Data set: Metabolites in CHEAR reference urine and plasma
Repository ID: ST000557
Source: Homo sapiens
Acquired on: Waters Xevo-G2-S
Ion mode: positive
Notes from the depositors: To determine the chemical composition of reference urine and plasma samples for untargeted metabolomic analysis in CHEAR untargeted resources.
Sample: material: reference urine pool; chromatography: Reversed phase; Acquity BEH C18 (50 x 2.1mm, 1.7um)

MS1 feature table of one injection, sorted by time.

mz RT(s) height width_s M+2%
134.063 258 1.8e2 8 -
244.127 258 1.5e2 6 -
358.119 259 1.4e2 6 -
200.119 260 5.6e2 13 -
236.137 260 3.5e2 9 -
111.093 260 2.2e2 7 -
112.022 260 2.1e2 10 -
222.119 261 2.5e2 12 -
146.062 261 1.7e2 6 -
214.989 261 1.4e2 8 -
257.103 262 4.3e2 6 -
198.096 262 2.9e2 9 -
200.022 262 2.7e2 14 -
390.225 262 1.7e2 10 -
157.979 263 3.8e2 6 -
110.072 263 1.3e2 9 -
222.025 264 1.7e2 19 -
91.055 265 5.0e2 4 -
143.067 265 4.3e2 9 -
337.108 265 2.6e2 9 -
282.123 265 1.6e2 6 -
242.099 265 1.5e2 7 -
204.122 265 9.3e1 7 -
181.028 266 4.1e2 30 -
414.151 266 3.8e2 5 -
224.132 266 2.9e2 8 -
144.081 266 1.2e2 7 -
145.066 266 1.2e2 7 -
337.114 267 1.3e2 10 -
368.170 268 5.5e2 5 -
237.101 268 4.1e2 4 -
277.094 268 3.3e2 4 -
236.145 268 2.4e2 18 -
201.000 269 9.7e1 8 -
171.152 271 4.9e2 10 -
352.131 271 2.8e2 5 -
146.062 271 2.1e2 11 -
143.053 272 6.3e2 6 -
161.093 272 3.8e2 4 -
272.128 272 3.7e2 6 -
222.113 272 3.1e2 25 -
140.011 272 2.1e2 6 -
200.019 272 2.1e2 17 -
171.072 273 6.9e2 4 -
221.011 273 5.7e2 10 -
343.173 273 3.8e2 8 -
279.081 273 3.6e2 14 -
194.130 274 2.4e2 7 -
122.070 274 8.6e1 5 -
224.123 275 3.3e2 14 -
368.188 275 1.4e2 8 -
472.210 276 2.7e2 8 -
393.183 276 2.3e2 7 -
214.991 276 1.4e2 10 -
140.005 277 4.9e2 11 -
328.174 277 4.6e2 11 -
272.119 277 4.3e2 6 -
224.136 277 3.3e2 15 -
161.100 277 2.3e2 9 -
385.199 277 2.1e2 8 -
171.142 277 2.0e2 12 -
443.217 278 4.2e2 6 -
199.005 278 3.9e2 10 -
280.105 278 2.4e2 13 -
116.054 279 4.1e2 8 -
257.117 279 2.8e2 10 -
157.077 279 2.6e2 6 -
134.061 281 5.4e2 8 -
158.073 281 4.0e2 3 -
146.060 281 3.8e2 9 -
170.076 281 3.4e2 10 -
130.063 281 1.5e2 11 -
328.168 282 6.2e2 19 -
346.169 282 6.0e2 10 -
199.000 282 4.2e2 19 -
208.105 282 1.6e2 16 -
123.043 283 3.2e2 6 -
170.069 283 2.6e2 8 -
338.119 283 1.9e2 6 -
338.138 284 4.4e2 7 -
112.019 284 2.3e2 14 -
380.166 284 2.2e2 7 -
199.013 284 1.5e2 5 -
110.073 284 1.4e2 10 -
234.086 286 5.8e2 5 -
239.067 286 2.3e2 13 -
272.143 287 3.6e2 5 -
467.182 288 4.0e2 5 -
336.149 288 3.0e2 6 -
223.017 288 2.1e2 7 -
252.068 288 1.9e2 21 -
412.232 288 1.4e2 9 -
117.058 289 4.3e2 9 -
157.971 289 2.4e2 5 -
409.217 289 2.2e2 6 -
142.053 290 6.1e2 4 -
140.001 290 5.7e2 10 -
116.050 290 4.7e2 5 -
292.130 290 3.8e2 11 -
171.150 290 3.6e2 10 -
341.117 290 3.1e2 5 -
295.069 290 2.2e2 7 -
344.193 290 2.1e2 9 -
326.158 290 2.0e2 10 -
343.205 291 4.2e2 11 -
368.120 291 3.1e2 6 -
157.975 291 2.9e2 19 -
279.111 292 5.9e2 9 -
224.128 292 4.2e2 21 -
352.164 292 3.7e2 5 -
257.126 292 2.4e2 8 -
236.162 292 1.9e2 9 -
326.188 292 1.9e2 9 -
200.121 292 1.8e2 14 -
117.051 292 1.7e2 6 -
446.186 292 1.7e2 5 -
280.087 293 2.5e2 10 -
352.186 294 6.7e2 4 -
384.220 294 5.9e2 8 -
338.142 294 4.7e2 5 -
139.986 294 3.1e2 27 -
337.110 295 4.7e2 6 -
146.063 295 2.9e2 23 -
118.081 296 5.9e2 13 -
157.979 296 4.0e2 7 -
355.218 296 2.9e2 7 -
415.190 296 2.5e2 4 -
171.157 296 2.2e2 9 -
161.086 296 1.9e2 6 -
415.169 296 1.8e2 9 -
145.074 297 4.3e2 5 -
181.030 297 4.0e2 16 -
224.142 297 2.6e2 4 -
441.235 297 1.7e2 7 -
222.120 298 2.7e2 8 -
309.220 298 2.6e2 4 -
97.079 298 1.5e2 9 -
424.168 299 6.2e2 6 -
139.996 299 5.4e2 8 -
340.170 299 3.2e2 7 -
453.204 299 2.2e2 8 -
143.073 299 2.2e2 5 -
222.105 299 1.9e2 9 -
295.073 299 1.6e2 5 -
444.220 300 2.3e2 7 -
181.024 301 4.4e2 20 -
433.191 301 3.2e2 8 -
119.089 301 1.2e2 9 -
456.231 302 5.7e2 5 -
456.250 302 3.7e2 7 -
349.176 302 3.2e2 9 -
228.113 302 2.8e2 10 -
409.225 303 7.0e2 4 -
367.172 303 6.2e2 5 -
145.078 303 6.1e2 18 -
293.163 303 4.4e2 7 -
224.132 303 4.1e2 19 -
386.240 303 3.7e2 6 -
97.075 303 2.2e2 12 -
293.175 304 6.1e2 8 -
110.071 304 2.9e2 15 -
229.143 304 2.5e2 11 -
479.219 304 2.2e2 11 -
170.079 304 1.4e2 8 -
286.158 305 2.0e2 6 -
410.208 305 1.9e2 8 -
337.103 306 4.6e2 7 -
222.111 306 3.7e2 8 -
97.079 306 2.9e2 5 -
412.224 306 2.7e2 11 -
200.995 306 1.3e2 9 -
139.991 307 5.5e2 21 -
527.277 307 2.2e2 7 -
534.183 308 6.6e2 7 -
199.003 308 4.9e2 12 -
430.302 308 3.7e2 9 -
224.125 308 3.2e2 11 -
534.223 308 2.7e2 5 -
311.156 309 4.8e2 4 -
170.073 309 2.4e2 12 -
222.025 309 2.2e2 7 -
140.004 310 5.1e2 17 -
273.129 310 1.9e2 6 -
184.092 311 6.3e2 6 -
337.131 311 5.3e2 7 -
157.977 311 3.5e2 9 -
368.194 311 2.9e2 8 -
397.173 312 6.6e2 4 -
430.262 312 5.0e2 8 -
469.269 312 3.4e2 8 -
368.204 312 2.7e2 14 -
273.116 312 1.9e2 6 -
344.221 312 1.6e2 5 -
144.079 312 1.2e2 8 -
200.025 313 2.6e2 8 -
149.064 314 3.4e2 9 -
388.200 314 3.0e2 9 -
144.978 314 2.7e2 13 -
139.982 314 1.8e2 8 -
366.188 315 7.0e2 6 -
144.985 315 4.6e2 23 -
239.066 315 4.4e2 19 -
366.166 316 2.3e2 6 -
145.074 318 5.7e2 6 -
181.035 318 4.6e2 8 -
300.207 318 3.2e2 6 -
648.428 318 1.7e2 9 -
200.120 318 1.4e2 8 -
429.180 319 2.8e2 8 -
171.145 319 2.4e2 9 -
555.205 319 1.7e2 6 -
405.234 320 3.8e2 5 -
157.975 320 3.6e2 17 -
222.118 320 2.9e2 9 -
233.086 321 4.4e2 8 -
171.151 321 3.2e2 8 -
411.208 321 2.3e2 8 -
337.121 321 2.1e2 5 -
276.144 321 1.5e2 6 -
149.060 322 4.8e2 7 -
200.020 322 2.8e2 8 -
140.011 322 1.9e2 9 -
527.303 323 6.9e2 8 -
184.084 323 3.2e2 6 -
117.052 323 2.5e2 7 -
194.116 324 6.8e2 7 -
142.052 324 6.3e2 7 -
157.079 324 6.2e2 7 -
184.090 324 5.0e2 10 -
393.175 324 4.4e2 4 -
116.053 324 4.1e2 5 -
272.112 324 3.3e2 5 -
542.374 324 3.3e2 8 -
239.073 324 2.9e2 19 -
130.062 325 4.8e2 7 -
130.070 325 3.1e2 12 -
389.182 325 2.5e2 9 -
195.143 325 2.2e2 11 -
89.040 325 1.7e2 14 -
483.274 326 3.6e2 8 -
223.020 326 2.3e2 8 -
195.121 326 1.8e2 17 -
484.255 327 3.1e2 9 -
199.003 329 5.5e2 18 -
310.099 329 5.1e2 7 -
311.200 329 3.9e2 5 -
112.021 329 1.8e2 9 -
233.082 330 3.0e2 9 -
258.124 330 2.9e2 8 -
264.123 330 2.6e2 8 -
224.139 330 1.8e2 4 -
163.080 331 6.6e2 11 -
498.308 331 4.4e2 6 -
228.145 331 3.2e2 6 -
233.076 331 2.2e2 8 -
361.162 332 3.4e2 6 -
171.151 332 3.2e2 12 -
254.121 332 2.3e2 7 -
520.324 332 2.0e2 7 -
543.348 333 3.7e2 5 -
392.180 333 1.7e2 5 -
124.091 333 1.7e2 7 -
116.049 334 7.0e2 5 -
310.091 334 5.9e2 9 -
453.279 334 4.6e2 3 -
451.252 334 4.2e2 16 -
452.278 334 3.6e2 11 -
254.132 334 2.6e2 11 -
495.257 334 1.8e2 9 -
146.062 335 6.6e2 5 -
586.429 335 4.6e2 7 -
105.036 335 4.0e2 6 -
441.293 336 6.5e2 4 -
170.077 336 3.3e2 8 -
497.272 337 5.8e2 4 -
253.115 337 3.7e2 10 -
259.117 338 4.9e2 10 -
309.112 338 4.2e2 12 -
285.115 338 2.2e2 21 -
337.139 338 1.8e2 4 -
139.991 339 4.7e2 11 -
144.986 339 2.6e2 6 -
452.264 339 1.6e2 7 -
224.130 341 6.0e2 13 -
139.987 341 3.3e2 13 -
233.079 341 3.0e2 4 -
144.072 341 2.9e2 6 -
171.156 341 2.2e2 9 -
130.158 341 1.4e2 12 -
278.104 342 4.4e2 9 -
221.018 342 2.9e2 12 -
281.102 342 2.6e2 11 -
630.399 342 2.1e2 5 -
509.257 342 1.6e2 9 -
360.057 343 2.5e2 6 -
124.087 343 1.6e2 9 -
285.116 346 3.6e2 8 -
278.147 347 6.8e2 7 -
277.187 347 3.3e2 6 -
655.188 348 5.4e2 6 -
273.983 348 5.3e2 5 -
278.794 348 2.8e2 5 -
301.206 348 1.2e2 8 -
273.707 349 6.8e2 5 -
233.062 349 3.0e2 9 -
582.202 350 4.5e2 7 -
278.118 350 3.8e2 10 -
129.063 350 2.4e2 12 -
133.015 350 2.0e2 8 -
303.105 352 5.8e2 7 -
277.097 354 5.5e2 5 -
317.046 354 4.4e2 6 -
184.045 354 3.2e2 6 -
276.113 355 6.9e2 4 -
139.991 355 6.3e2 18 -
615.197 355 4.4e2 18 -
455.296 355 4.0e2 4 -
560.181 355 2.5e2 6 -
252.070 355 2.4e2 9 -
858.308 355 1.9e2 4 -
275.112 355 1.7e2 9 -
615.187 356 5.0e2 7 -
141.982 356 1.9e2 8 -
841.249 357 4.7e2 7 -
139.983 357 3.6e2 7 -
412.107 357 3.3e2 5 -
261.114 357 1.9e2 9 -
553.161 357 1.8e2 5 -
616.221 357 1.6e2 9 -
410.113 358 7.0e2 5 -
140.004 359 5.5e2 10 -
194.120 359 5.4e2 6 -
353.143 359 5.0e2 5 -
337.144 359 4.9e2 5 -
338.147 359 3.6e2 6 -
338.112 359 3.2e2 9 -
257.316 359 1.4e2 12 -
181.025 360 3.3e2 12 -
553.178 360 2.2e2 11 -
144.982 360 2.1e2 9 -
161.093 360 2.0e2 16 -
473.149 361 5.4e2 12 -
97.078 361 2.0e2 10 -
544.102 361 1.8e2 7 -
157.976 361 1.6e2 9 -
370.204 361 1.1e2 8 -
194.124 362 4.8e2 8 -
474.138 362 2.9e2 6 -
181.034 362 2.7e2 12 -
474.163 362 2.4e2 10 -
144.076 362 1.6e2 7 -
209.158 363 6.6e2 8 -
416.101 363 5.5e2 9 -
365.132 363 3.9e2 14 -
183.028 363 2.7e2 9 -
281.178 363 2.2e2 9 -
416.077 363 1.8e2 6 -
258.133 363 1.7e2 6 -
310.077 363 1.5e2 8 -
473.179 364 4.9e2 7 -
365.156 364 2.7e2 12 -
222.107 364 1.8e2 8 -
360.041 364 1.5e2 23 -
233.072 365 3.4e2 11 -
199.001 365 2.9e2 9 -
145.074 365 2.4e2 8 -
144.985 365 2.2e2 12 -
362.057 365 1.8e2 9 -
282.094 365 1.8e2 8 -
275.107 366 2.5e2 10 -
616.196 366 2.0e2 9 -
173.051 366 1.7e2 14 -
254.136 367 5.1e2 9 -
360.060 367 3.6e2 11 -
416.116 367 2.8e2 5 -
124.090 367 2.7e2 24 -
371.154 367 2.4e2 7 -
361.235 368 3.9e2 7 -
493.169 368 3.7e2 5 -
141.988 368 2.4e2 8 -
152.073 368 1.8e2 12 -
157.979 368 1.7e2 11 -
416.094 369 5.1e2 9 -
261.112 369 2.2e2 8 -
256.200 370 6.1e2 6 -
342.218 370 5.9e2 4 -
302.068 370 5.7e2 5 -
415.072 370 5.6e2 13 -
183.036 370 4.3e2 7 -
276.149 370 3.7e2 6 -
563.193 370 3.0e2 4 -
337.151 370 2.8e2 12 -
170.029 370 1.4e2 10 -
124.080 370 1.4e2 9 -
279.176 370 1.2e2 5 -
301.302 371 4.0e2 11 -
337.139 371 3.4e2 8 -
116.055 371 2.3e2 11 -
142.052 372 6.7e2 4 -
160.081 373 6.2e2 6 -
